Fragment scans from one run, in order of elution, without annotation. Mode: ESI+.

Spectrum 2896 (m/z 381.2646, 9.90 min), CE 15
m/z:
102.0578, 119.0569, 121.1201, 122.1046, 132.0709, 136.0801, 136.0843, 159.1568, 163.1649, 198.9329, 215.1046, 226.1073, 240.2504, 243.1673, 253.9021, 261.1447, 312.2860, 323.2825, 324.2625, 363.2129, 367.2868
I:
19, 22, 10, 20, 18, 39, 100, 24, 18, 30, 16, 21, 18, 19, 60, 33, 30, 24, 31, 17, 23

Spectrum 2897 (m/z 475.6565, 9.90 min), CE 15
m/z:
70.0468, 72.0628, 89.0418, 96.1022, 102.0600, 109.1226, 132.0700, 136.0839, 141.0648, 142.1066, 159.0797, 162.0601, 172.0997, 183.1955, 215.1480, 227.1214, 243.1333, 244.1395, 261.1469, 261.7231, 263.1419, 289.1436, 330.0729, 333.8955, 388.1288, 428.0315, 431.2837, 436.3236
I:
25, 25, 15, 9, 15, 12, 24, 100, 35, 21, 14, 9, 8, 15, 8, 11, 22, 13, 91, 16, 26, 24, 8, 8, 9, 8, 12, 22

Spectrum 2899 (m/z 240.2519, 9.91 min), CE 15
m/z:
51.9417, 53.9767, 69.9510, 72.0029, 78.0217, 113.8919, 116.8966, 118.1243, 120.1144, 135.9058, 140.9561, 145.1044, 146.8305, 153.0563, 156.8301, 156.8690, 165.1975, 179.2325, 182.7784, 191.1571, 196.2282, 209.7957, 223.1679, 227.9332, 234.0324, 235.0453, 236.1880, 240.2514
I:
25, 8, 16, 24, 20, 12, 10, 15, 7, 8, 11, 10, 20, 17, 8, 12, 11, 10, 9, 9, 11, 10, 8, 9, 11, 13, 15, 100

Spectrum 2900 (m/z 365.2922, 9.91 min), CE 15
m/z:
124.0223, 126.0758, 138.0777, 148.1470, 166.8649, 177.0029, 184.9357, 202.7711, 219.1361, 237.0781, 237.9424, 240.2501, 241.2551, 262.2316, 262.2383, 272.3258, 282.7185, 288.1314, 294.2415, 303.2596, 304.2540, 307.2888, 308.2919, 310.1957, 345.0421, 346.2595, 358.0125, 365.2919
I:
24, 7, 6, 9, 23, 7, 8, 5, 11, 15, 18, 54, 22, 20, 35, 9, 40, 5, 7, 14, 8, 77, 20, 5, 5, 5, 16, 100

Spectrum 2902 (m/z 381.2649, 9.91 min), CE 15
m/z:
72.0622, 92.0433, 97.1083, 119.0560, 136.0809, 137.0830, 155.0985, 157.8614, 159.0036, 159.0812, 164.1449, 209.1933, 212.1256, 261.1436, 278.8309, 323.2549, 326.0348, 357.1594, 381.2643
I:
31, 17, 22, 29, 100, 12, 14, 16, 38, 54, 18, 67, 36, 52, 13, 14, 18, 32, 42

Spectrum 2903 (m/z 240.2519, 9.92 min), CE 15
m/z:
95.1039, 122.8374, 145.1248, 175.1218, 226.1497, 240.2504
I:
8, 3, 5, 3, 5, 100

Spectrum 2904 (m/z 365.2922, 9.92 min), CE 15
m/z:
97.0508, 126.1236, 128.0756, 130.0938, 176.0992, 183.1923, 184.2242, 187.0926, 195.9242, 220.0897, 240.2500, 241.2450, 241.2505, 262.2270, 262.2385, 263.2377, 265.0580, 307.2889, 308.2965, 308.7074, 310.2751, 339.8014, 346.3001, 350.3407, 365.2933
I:
5, 6, 11, 4, 3, 7, 4, 8, 5, 6, 65, 17, 5, 10, 15, 19, 3, 68, 14, 8, 6, 3, 5, 15, 100

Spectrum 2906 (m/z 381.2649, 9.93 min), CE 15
m/z:
81.0633, 102.0578, 136.0841, 148.1821, 151.1324, 159.0801, 181.0159, 184.1994, 185.0805, 192.0632, 193.0775, 211.2555, 234.9332, 241.2537, 261.1437, 261.1483, 319.2196, 323.2649, 335.1247, 341.0010, 342.1583, 365.2271, 365.2794, 366.2870, 367.2404, 381.2690
I:
15, 15, 100, 7, 38, 19, 14, 15, 21, 10, 11, 14, 23, 23, 6, 15, 11, 7, 8, 14, 21, 14, 9, 9, 9, 16

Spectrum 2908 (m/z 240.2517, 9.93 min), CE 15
m/z:
55.0636, 59.9666, 63.9298, 65.0160, 66.0078, 71.8876, 75.0145, 76.1061, 77.9571, 84.8681, 94.9417, 102.9311, 106.0233, 124.0758, 130.8681, 133.1077, 134.9098, 136.8564, 143.8632, 146.8570, 170.0034, 173.0496, 185.2052, 186.9652, 189.0119, 194.8292, 217.2071, 240.2531
I:
23, 40, 35, 23, 24, 24, 27, 31, 47, 18, 32, 36, 20, 19, 20, 18, 20, 19, 23, 24, 20, 21, 20, 28, 24, 38, 24, 100

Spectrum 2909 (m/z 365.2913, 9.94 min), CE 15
m/z:
88.9625, 103.9203, 110.1124, 142.0603, 143.1059, 168.8968, 178.1775, 187.1325, 187.1505, 204.8803, 239.0909, 240.2521, 241.2534, 254.7654, 262.2283, 262.2341, 262.7625, 263.2344, 267.1954, 267.2575, 278.3006, 307.2884, 308.2913, 321.3051, 326.1508, 350.7481, 362.2906, 365.2917
I:
5, 5, 8, 5, 4, 7, 13, 6, 9, 24, 8, 63, 7, 8, 9, 15, 5, 20, 11, 7, 7, 100, 12, 5, 5, 5, 7, 30

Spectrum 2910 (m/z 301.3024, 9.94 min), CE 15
m/z:
81.0528, 81.0885, 160.1294, 161.1210, 197.9977, 225.2618, 240.2507, 241.2560
I:
5, 4, 2, 6, 2, 11, 100, 31

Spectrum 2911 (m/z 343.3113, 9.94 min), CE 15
m/z:
136.0844, 183.1889, 183.1981, 226.2348, 226.2392, 237.1515, 240.2517, 241.2550, 242.2576, 334.3826
I:
4, 3, 2, 12, 5, 2, 100, 22, 5, 5

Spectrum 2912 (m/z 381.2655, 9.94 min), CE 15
m/z:
85.0852, 95.0688, 136.0854, 137.0855, 172.1559, 173.1013, 173.8345, 182.1243, 194.1394, 198.0133, 202.1244, 215.9613, 240.2509, 241.1080, 243.1316, 262.1495, 265.1318, 282.2639, 285.7767, 297.2309, 321.8617, 341.6834, 362.3335, 367.2460, 369.4430, 381.2666
I:
21, 14, 34, 30, 32, 21, 21, 58, 60, 23, 25, 29, 35, 31, 18, 57, 24, 30, 20, 18, 38, 37, 14, 100, 23, 64

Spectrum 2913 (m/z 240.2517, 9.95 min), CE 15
m/z:
109.1220, 127.0774, 146.1031, 153.0916, 240.2509
I:
4, 3, 6, 7, 100

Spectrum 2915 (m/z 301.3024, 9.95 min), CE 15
m/z:
96.1107, 109.1195, 132.1199, 186.9825, 224.1643, 240.2514, 241.2557, 282.9075
I:
4, 3, 2, 2, 3, 100, 10, 2

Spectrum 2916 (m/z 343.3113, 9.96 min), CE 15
m/z:
79.0026, 154.1089, 226.2304, 226.2359, 227.2391, 240.2518, 241.2563, 242.1609
I:
2, 3, 4, 11, 3, 100, 12, 3

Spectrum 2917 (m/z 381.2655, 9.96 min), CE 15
m/z:
98.1180, 100.0694, 130.0918, 136.0834, 141.0907, 161.1472, 175.0729, 216.2042, 229.1489, 236.1787, 240.2496, 240.2566, 260.0842, 261.1424, 261.1491, 263.2305, 286.2046, 302.2840, 302.3034, 317.1437, 323.2705, 337.2878, 367.2455, 376.7494, 381.2600
I:
15, 34, 11, 57, 34, 23, 23, 16, 15, 33, 36, 28, 47, 100, 25, 12, 14, 27, 10, 25, 21, 11, 11, 10, 86

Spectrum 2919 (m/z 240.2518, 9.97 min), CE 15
m/z:
53.9341, 54.0770, 61.0552, 72.0607, 75.0472, 84.0447, 95.0704, 95.9361, 101.9496, 103.8699, 107.9071, 110.9298, 113.8998, 115.9971, 119.0486, 135.9620, 142.8282, 151.9995, 159.1545, 163.8205, 166.8936, 169.8234, 178.9517, 200.0541, 202.1326, 219.0899, 237.0520, 240.2505
I:
31, 65, 25, 42, 25, 31, 27, 25, 27, 27, 49, 42, 47, 30, 75, 49, 50, 27, 38, 27, 37, 36, 33, 39, 32, 39, 29, 100

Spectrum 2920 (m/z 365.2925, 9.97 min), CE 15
m/z:
93.0735, 101.9145, 107.1070, 114.0060, 115.8530, 126.0727, 138.0984, 153.8427, 162.9568, 192.1531, 238.9683, 240.2398, 240.2519, 262.2307, 264.2408, 265.8797, 291.7408, 298.9949, 303.0487, 307.2916, 307.6792, 308.2863, 309.1078, 309.2881, 315.0019, 360.8923, 363.2104, 365.2947
I:
16, 8, 19, 10, 9, 13, 11, 9, 16, 7, 9, 12, 50, 20, 8, 7, 10, 13, 9, 100, 8, 11, 7, 6, 7, 10, 12, 93

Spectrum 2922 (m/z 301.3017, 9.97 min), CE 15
m/z:
95.1064, 96.1088, 187.1175, 200.8161, 201.1679, 240.2521, 241.2582, 242.2600, 244.2955, 270.9304
I:
3, 3, 5, 4, 5, 100, 22, 5, 7, 2

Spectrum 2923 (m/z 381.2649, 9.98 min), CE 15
m/z:
52.9894, 54.9546, 119.0572, 124.0969, 142.1077, 149.0961, 156.0979, 156.8553, 221.9549, 240.2529, 255.0966, 259.1615, 262.1294, 264.1160, 266.1743, 356.1788, 381.2647
I:
7, 7, 7, 15, 37, 8, 11, 11, 9, 26, 17, 16, 26, 9, 17, 39, 100

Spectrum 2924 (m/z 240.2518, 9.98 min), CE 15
m/z:
85.1230, 130.0843, 185.7361, 188.3273, 202.5299, 240.2498
I:
6, 10, 14, 6, 36, 100

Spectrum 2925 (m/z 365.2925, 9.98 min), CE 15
m/z:
126.0728, 159.1352, 183.1087, 186.1667, 220.1900, 221.1966, 240.2472, 240.2540, 241.2502, 241.2597, 244.0358, 262.2351, 289.1745, 307.2893, 307.6690, 308.2948, 321.3098, 328.1781, 348.1896, 350.1947, 365.2928
I:
10, 8, 4, 3, 7, 7, 8, 45, 3, 8, 6, 15, 4, 100, 4, 28, 5, 3, 4, 11, 38

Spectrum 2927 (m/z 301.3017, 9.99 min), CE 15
m/z:
145.1163, 200.1438, 202.1450, 237.0422, 240.2535, 240.8296, 241.2551, 242.2569, 301.3036
I:
2, 2, 4, 7, 100, 5, 15, 10, 3

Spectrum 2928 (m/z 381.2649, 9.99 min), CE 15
m/z:
113.0793, 136.0816, 141.0711, 142.0477, 142.1129, 155.1075, 159.0861, 163.1301, 177.1658, 183.0705, 210.0757, 213.1198, 240.2573, 243.1390, 261.1569, 323.2626, 346.8436, 359.3702, 367.2338, 381.2705
I:
26, 37, 13, 13, 26, 11, 44, 37, 16, 26, 30, 25, 23, 19, 22, 13, 16, 100, 11, 21

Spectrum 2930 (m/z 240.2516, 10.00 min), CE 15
m/z:
58.9154, 62.0216, 71.9438, 73.0657, 76.9651, 78.0845, 81.0691, 84.9320, 97.1267, 99.9347, 99.9515, 104.1348, 108.8527, 109.1447, 120.9722, 150.1670, 151.8409, 164.0492, 165.1923, 167.0105, 172.8634, 175.0117, 183.1932, 195.8416, 203.7945, 222.8044, 229.1317, 240.2511
I:
25, 27, 14, 17, 20, 25, 16, 18, 27, 24, 20, 20, 14, 14, 14, 40, 16, 25, 18, 16, 15, 16, 14, 21, 22, 18, 18, 100

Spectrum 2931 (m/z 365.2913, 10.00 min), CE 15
m/z:
51.9365, 126.0732, 127.0732, 138.0725, 150.0223, 183.1959, 195.1585, 203.1037, 226.1345, 240.2528, 241.2537, 262.2291, 262.2363, 263.2339, 270.0932, 274.2258, 298.1625, 303.2795, 307.2903, 308.2866, 309.2644, 324.8928, 328.6803, 337.7183, 349.2304, 353.2183, 363.0083, 365.2906
I:
10, 12, 7, 10, 9, 11, 6, 32, 10, 70, 19, 29, 52, 10, 7, 36, 9, 9, 100, 9, 21, 23, 12, 12, 7, 6, 6, 48

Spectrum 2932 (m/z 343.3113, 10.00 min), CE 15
m/z:
83.1046, 109.1241, 112.0451, 136.0817, 157.0934, 183.1946, 226.2377, 240.2515, 241.2549, 241.2608, 241.7228, 242.2586, 270.2628
I:
3, 2, 2, 3, 2, 4, 12, 100, 13, 4, 3, 2, 3

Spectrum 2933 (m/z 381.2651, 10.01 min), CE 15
m/z:
114.0573, 120.1002, 132.0685, 136.0823, 138.1516, 162.0738, 205.2151, 219.0697, 219.0974, 223.0826, 231.2667, 240.2537, 248.7738, 261.1460, 264.0396, 277.1442, 278.2313, 280.2508, 322.1283, 323.2615, 324.1625, 329.1992, 333.1223, 367.2428, 381.2679
I:
15, 18, 30, 100, 41, 27, 38, 37, 29, 33, 20, 15, 15, 22, 93, 17, 26, 58, 34, 22, 53, 26, 16, 22, 14

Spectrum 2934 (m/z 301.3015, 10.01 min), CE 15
m/z:
95.1056, 100.8998, 110.1280, 119.1080, 156.0762, 182.1357, 220.1911, 223.0434, 224.1708, 240.2511, 241.2562, 242.2567, 245.8619, 247.0216, 257.1462
I:
4, 4, 7, 11, 8, 5, 4, 2, 5, 100, 14, 3, 2, 3, 4

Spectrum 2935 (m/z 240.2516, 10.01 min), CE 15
m/z:
81.0898, 100.1299, 122.0792, 225.1011, 240.2531
I:
4, 8, 4, 10, 100

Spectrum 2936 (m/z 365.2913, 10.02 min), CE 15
m/z:
123.0846, 123.1061, 152.8755, 159.1084, 183.1974, 190.1040, 240.2497, 240.7270, 241.2514, 241.2572, 251.0111, 261.0911, 262.1573, 262.2357, 264.2349, 304.1606, 307.2408, 307.2936, 308.2751, 308.2870, 309.7566, 320.1938, 332.2574, 351.2590, 365.2915
I:
9, 12, 5, 7, 9, 6, 56, 7, 11, 7, 6, 6, 8, 68, 6, 5, 7, 81, 6, 5, 6, 6, 42, 6, 100

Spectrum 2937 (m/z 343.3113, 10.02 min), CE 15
m/z:
226.2349, 226.2395, 240.2514, 241.2536, 242.2532
I:
6, 5, 100, 14, 3

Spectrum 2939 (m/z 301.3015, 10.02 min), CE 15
m/z:
125.0902, 133.0976, 204.1917, 239.9798, 240.2530, 241.2481, 241.2540, 243.0498, 259.1831
I:
4, 4, 5, 2, 100, 4, 3, 3, 5

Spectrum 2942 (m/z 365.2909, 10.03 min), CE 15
m/z:
122.1564, 126.0727, 127.8407, 132.0897, 147.1141, 164.9832, 174.1527, 205.9117, 205.9327, 206.0889, 230.8072, 240.2519, 241.2601, 244.2219, 245.8716, 262.2341, 266.1711, 275.2934, 291.2585, 291.9649, 295.7526, 307.2880, 308.1394, 308.2929, 309.2949, 327.2080, 347.2808, 365.2933
I:
9, 19, 30, 11, 12, 12, 11, 51, 12, 6, 9, 100, 27, 14, 6, 51, 11, 6, 18, 19, 17, 84, 7, 9, 6, 9, 10, 92

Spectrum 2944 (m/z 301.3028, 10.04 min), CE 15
m/z:
73.0664, 85.1209, 110.0898, 121.0957, 131.1058, 132.1036, 183.1923, 236.2128, 240.2506, 241.2505, 241.2567, 280.2924, 294.2246, 297.2878
I:
5, 4, 4, 4, 10, 7, 15, 7, 100, 16, 4, 7, 4, 5

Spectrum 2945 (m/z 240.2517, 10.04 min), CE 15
m/z:
98.9961, 109.9636, 120.9697, 129.0830, 137.8461, 148.0437, 152.0925, 171.9525, 182.1732, 197.1007, 224.1382, 240.2499
I:
15, 26, 8, 7, 9, 7, 17, 9, 19, 8, 12, 100

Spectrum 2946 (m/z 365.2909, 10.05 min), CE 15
m/z:
83.0887, 85.1208, 109.8811, 126.0752, 138.0699, 138.0763, 185.0606, 208.0835, 219.1278, 221.1836, 229.1478, 235.1930, 240.2504, 241.2495, 241.2584, 261.8073, 262.2316, 273.2521, 307.2815, 307.2910, 308.2946, 309.1669, 309.2683, 311.2010, 316.3897, 320.2404, 365.2862, 365.2932
I:
14, 13, 13, 25, 11, 18, 12, 10, 18, 23, 11, 9, 94, 12, 10, 19, 93, 18, 17, 84, 29, 11, 30, 18, 27, 11, 49, 100

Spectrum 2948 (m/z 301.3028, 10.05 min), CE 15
m/z:
75.9104, 81.0887, 86.9580, 87.0110, 148.0939, 194.1267, 227.2408, 240.2520, 241.2555, 284.3200
I:
15, 5, 8, 3, 8, 7, 12, 100, 28, 7

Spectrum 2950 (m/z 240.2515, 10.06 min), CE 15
m/z:
59.9937, 64.0816, 69.0699, 82.9694, 93.9710, 94.1273, 104.0946, 106.8704, 108.9625, 110.9456, 115.0163, 125.0490, 129.9587, 131.8268, 138.1624, 140.0234, 148.0034, 150.0825, 154.1553, 158.1324, 158.9537, 169.0900, 171.8859, 178.9926, 192.0960, 194.2424, 201.0684, 240.2499
I:
24, 21, 52, 19, 47, 18, 18, 24, 20, 21, 49, 27, 95, 22, 31, 32, 20, 28, 32, 30, 21, 36, 25, 22, 20, 22, 23, 100

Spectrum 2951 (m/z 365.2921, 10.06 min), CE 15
m/z:
72.0984, 87.8851, 104.1134, 121.9187, 156.9784, 160.8475, 174.0162, 186.0687, 204.7747, 208.9261, 230.1778, 240.2255, 240.2504, 240.2563, 241.2508, 241.2596, 242.1968, 262.2353, 265.1019, 281.0306, 307.2868, 307.2949, 308.2973, 340.0040, 354.4397, 355.3063, 357.9112, 365.2904
I:
23, 49, 27, 28, 19, 45, 25, 13, 31, 18, 23, 12, 56, 31, 26, 22, 19, 40, 13, 12, 100, 88, 22, 75, 34, 13, 59, 49

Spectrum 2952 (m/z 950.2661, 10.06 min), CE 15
m/z:
183.1943, 184.1969, 250.2834, 261.1451, 341.2400, 342.2371, 363.1285, 380.2784, 383.9434, 410.0329, 427.2126, 428.0417, 443.3055, 444.3044, 446.3007, 449.2486, 474.7713, 691.2212, 714.3174, 751.6039, 795.5503, 855.3958, 865.3777, 866.3376, 891.5574, 898.2004, 923.8183, 950.2645
I:
3, 4, 8, 11, 5, 3, 3, 4, 3, 5, 4, 11, 100, 30, 4, 4, 4, 4, 6, 4, 3, 3, 6, 3, 4, 4, 3, 45

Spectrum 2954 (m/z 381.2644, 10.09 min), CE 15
m/z:
89.0447, 95.1022, 134.0625, 136.0797, 136.0837, 142.1060, 159.0780, 163.0742, 177.0186, 178.0222, 226.1117, 230.1190, 240.2539, 262.9843, 272.1299, 307.2036, 312.0675, 320.8514, 337.1839, 337.2821, 345.2179, 347.2661, 363.1702, 364.1442, 381.2624
I:
27, 26, 33, 29, 77, 36, 19, 62, 86, 59, 63, 19, 60, 41, 36, 33, 92, 15, 20, 65, 100, 38, 25, 21, 39

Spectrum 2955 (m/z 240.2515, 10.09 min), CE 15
m/z:
95.1045, 151.1681, 182.1043, 200.1021, 201.0643, 240.2542
I:
7, 9, 7, 15, 6, 100

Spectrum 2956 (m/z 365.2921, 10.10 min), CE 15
m/z:
95.1022, 119.1069, 168.1165, 240.1079, 240.1183, 240.2467, 240.2557, 241.2559, 243.2611, 262.2341, 262.8141, 263.1707, 263.2316, 264.2421, 295.2488, 306.0826, 307.2742, 307.2863, 308.2933, 321.3091, 365.2925
I:
17, 11, 7, 7, 11, 34, 62, 16, 11, 26, 7, 21, 20, 9, 10, 13, 20, 85, 59, 13, 100

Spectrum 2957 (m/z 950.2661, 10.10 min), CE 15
m/z:
136.0828, 235.1281, 244.1450, 261.1444, 262.1491, 341.2436, 410.0436, 416.2937, 428.0504, 429.0566, 443.3033, 443.4547, 444.3044, 445.2993, 445.3110, 497.2129, 539.3199, 624.7235, 686.7141, 797.1976, 797.4343, 888.3631, 950.2556, 950.2759
I:
5, 2, 3, 5, 2, 3, 3, 2, 15, 6, 100, 2, 21, 3, 6, 2, 2, 3, 5, 2, 2, 5, 19, 11

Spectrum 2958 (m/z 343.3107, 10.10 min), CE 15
m/z:
95.1033, 226.2337, 240.1530, 240.2516, 241.2541, 241.2634, 309.2351
I:
3, 4, 2, 100, 12, 2, 2

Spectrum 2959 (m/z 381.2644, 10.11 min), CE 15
m/z:
112.0688, 117.0657, 129.0535, 136.0820, 188.1956, 195.1023, 225.0902, 240.2483, 257.2067, 261.1451, 262.1437, 278.2022, 322.2699, 324.1745, 325.0808, 366.2275, 367.2342
I:
8, 25, 18, 100, 9, 12, 9, 7, 12, 18, 7, 14, 9, 46, 10, 20, 9

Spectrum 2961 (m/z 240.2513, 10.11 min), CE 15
m/z:
58.0483, 78.9987, 94.0423, 95.9146, 113.9290, 114.0245, 118.0408, 123.1384, 128.0440, 128.1596, 132.0707, 134.9610, 140.8262, 157.8785, 160.8747, 181.7929, 183.7812, 189.0725, 189.9782, 196.0941, 198.0728, 201.0229, 203.1483, 204.2489, 216.0460, 221.8808, 223.8601, 240.2514
I:
13, 28, 32, 57, 14, 67, 23, 16, 27, 14, 13, 13, 22, 14, 30, 19, 15, 32, 15, 21, 38, 15, 26, 25, 26, 15, 25, 100

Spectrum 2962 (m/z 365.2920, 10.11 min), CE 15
m/z:
77.0566, 126.0727, 144.1155, 184.9286, 190.1904, 226.2404, 239.9155, 240.2510, 241.2542, 242.1887, 251.0682, 256.7272, 262.2290, 262.2344, 263.2374, 265.9322, 269.9424, 285.7490, 298.0906, 307.2852, 307.3039, 308.2410, 308.2938, 309.1085, 317.7031, 328.2176, 348.4099, 365.2939
I:
11, 12, 6, 6, 16, 6, 13, 61, 12, 27, 22, 16, 26, 38, 11, 18, 8, 8, 8, 63, 13, 18, 5, 8, 14, 10, 6, 100

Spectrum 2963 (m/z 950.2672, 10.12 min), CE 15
m/z:
124.0945, 136.0846, 159.0789, 183.1938, 259.1362, 261.1487, 365.2874, 406.1142, 415.0168, 428.0493, 429.0523, 443.3034, 444.3000, 444.3094, 445.1938, 508.0162, 541.2713, 563.8239, 578.0773, 615.2232, 622.1489, 804.6178, 864.2622, 893.4496, 899.0419, 915.4146, 931.0613, 950.2601
I:
6, 15, 5, 7, 5, 10, 5, 5, 8, 19, 4, 100, 14, 26, 7, 4, 4, 5, 7, 6, 5, 5, 7, 5, 6, 4, 8, 47

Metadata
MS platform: Waters SYNAPT G2-S
